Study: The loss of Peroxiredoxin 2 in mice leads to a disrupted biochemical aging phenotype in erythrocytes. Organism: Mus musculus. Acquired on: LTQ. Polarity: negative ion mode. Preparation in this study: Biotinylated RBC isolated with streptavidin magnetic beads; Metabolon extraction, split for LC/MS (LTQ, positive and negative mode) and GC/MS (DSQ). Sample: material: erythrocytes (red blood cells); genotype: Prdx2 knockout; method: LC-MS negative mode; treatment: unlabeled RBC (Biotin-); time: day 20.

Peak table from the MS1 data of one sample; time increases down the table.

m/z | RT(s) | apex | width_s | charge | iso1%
487.2 | 315 | 1.3e4 | 3 | - | -
268.6 | 315 | 1.3e4 | 2 | - | -
295.3 | 315 | 1.3e4 | 6 | - | -
289.2 | 315 | 1.2e4 | 3 | - | -
270.3 | 315 | 7.9e3 | 4 | - | -
477.3 | 315 | 6.2e3 | 5 | - | -
516.1 | 315 | 5.6e3 | 2 | - | -
111.3 | 315 | 5.6e3 | 6 | - | -
393.1 | 315 | 5.1e3 | 8 | - | -
759.9 | 315 | 4.8e3 | 3 | - | -
484.4 | 315 | 4.0e3 | 5 | - | -
529.4 | 315 | 3.4e3 | 2 | - | -
740.2 | 315 | 3.4e3 | 5 | - | -
461.1 | 315 | 3.1e3 | 3 | - | -
494.3 | 315 | 2.7e3 | 5 | - | -
523.4 | 315 | 2.3e3 | 3 | - | -
799.6 | 315 | 2.1e3 | 3 | - | -
453.4 | 315 | 1.1e4 | 3 | - | -
417.3 | 315 | 1.0e4 | 7 | - | -
262.2 | 315 | 8.6e3 | 2 | - | -
429.3 | 315 | 6.2e3 | 2 | - | -
392.2 | 315 | 4.7e3 | 4 | - | -
435.2 | 315 | 4.5e3 | 3 | - | -
490.5 | 315 | 3.6e3 | 3 | - | -
588.5 | 315 | 3.6e3 | 3 | - | -
142.3 | 315 | 3.4e3 | 4 | - | -
541.4 | 315 | 2.5e3 | 3 | - | -
491.4 | 315 | 2.1e3 | 5 | - | -
590.7 | 315 | 2.1e3 | 2 | - | -
830.4 | 315 | 1.9e3 | 3 | - | -
653.4 | 315 | 1.4e3 | 3 | - | -
443.8 | 316 | 4.8e3 | 3 | - | -
205.2 | 316 | 4.3e3 | 6 | - | -
483.2 | 316 | 4.1e3 | 3 | - | -
472.5 | 316 | 3.7e3 | 3 | - | -
423.3 | 316 | 3.5e3 | 6 | - | -
470.2 | 316 | 3.0e3 | 3 | - | -
849.2 | 316 | 2.7e3 | 4 | - | -
354.4 | 316 | 2.5e3 | 3 | - | -
482.2 | 316 | 1.9e3 | 6 | - | -
249.3 | 316 | 1.3e4 | 3 | - | -
358.2 | 316 | 1.2e4 | 4 | - | -
464.6 | 316 | 1.1e4 | 3 | - | -
730.5 | 316 | 9.9e3 | 2 | 1 | 62
744.4 | 316 | 9.4e3 | 3 | - | -
307.3 | 316 | 8.3e3 | 3 | - | -
197.2 | 316 | 7.9e3 | 6 | - | -
431.4 | 316 | 5.3e3 | 2 | - | -
388.3 | 316 | 4.2e3 | 5 | - | -
231.1 | 316 | 3.6e3 | 1 | - | -
451.3 | 316 | 3.2e3 | 2 | - | -
384.4 | 316 | 3.0e3 | 6 | - | -
154.2 | 316 | 2.7e3 | 19 | - | -
548.1 | 316 | 1.7e3 | 3 | - | -
533.3 | 317 | 1.2e4 | 2 | - | -
144.4 | 317 | 7.0e3 | 5 | - | -
237.3 | 317 | 5.0e3 | 5 | - | -
622.4 | 317 | 4.4e3 | 3 | - | -
505.4 | 317 | 4.4e3 | 1 | - | -
350.3 | 317 | 4.4e3 | 3 | - | -
620.6 | 317 | 3.5e3 | 3 | - | -
366.5 | 317 | 3.4e3 | 5 | - | -
676.5 | 317 | 2.9e3 | 7 | - | -
718.7 | 317 | 1.7e3 | 3 | - | -
598.1 | 317 | 1.5e3 | 3 | - | -
411.4 | 317 | 9.4e3 | 13 | - | -
442.4 | 317 | 8.4e3 | 4 | - | -
132.3 | 317 | 8.2e3 | 7 | - | -
272.3 | 317 | 7.7e3 | 2 | - | -
774.6 | 317 | 7.4e3 | 2 | - | -
508.6 | 317 | 4.0e3 | 5 | - | -
496.4 | 318 | 1.3e4 | 4 | - | -
822.1 | 318 | 1.3e4 | 3 | - | -
380.4 | 318 | 1.3e4 | 3 | - | -
208.4 | 318 | 1.3e4 | 2 | - | -
440.4 | 318 | 1.2e4 | 3 | - | -
221.2 | 318 | 1.2e4 | 2 | - | -
441.4 | 318 | 1.2e4 | 2 | - | -
481.2 | 318 | 1.2e4 | 3 | - | -
494.8 | 318 | 1.2e4 | 3 | - | -
375.1 | 318 | 1.1e4 | 8 | - | -
862.7 | 318 | 1.0e4 | 2 | - | -
160.2 | 318 | 9.8e3 | 2 | - | -
369.5 | 318 | 8.8e3 | 5 | - | -
420.3 | 318 | 7.0e3 | 4 | - | -
452.1 | 318 | 7.0e3 | 2 | - | -
618.1 | 318 | 6.8e3 | 4 | - | -
288.3 | 318 | 6.5e3 | 3 | - | -
836.6 | 318 | 6.0e3 | 3 | - | -
232.2 | 318 | 5.5e3 | 6 | - | -
895.4 | 318 | 4.4e3 | 3 | - | -
661.4 | 318 | 4.2e3 | 5 | - | -
328.3 | 318 | 1.4e4 | 2 | - | -
501.5 | 318 | 1.3e4 | 2 | - | -
870.3 | 318 | 1.3e4 | 2 | - | -
511.4 | 318 | 1.1e4 | 3 | - | -
873.8 | 318 | 1.1e4 | 4 | - | -
379.1 | 318 | 1.1e4 | 3 | - | -
334.6 | 318 | 9.6e3 | 4 | - | -
754.3 | 318 | 8.4e3 | 4 | - | -
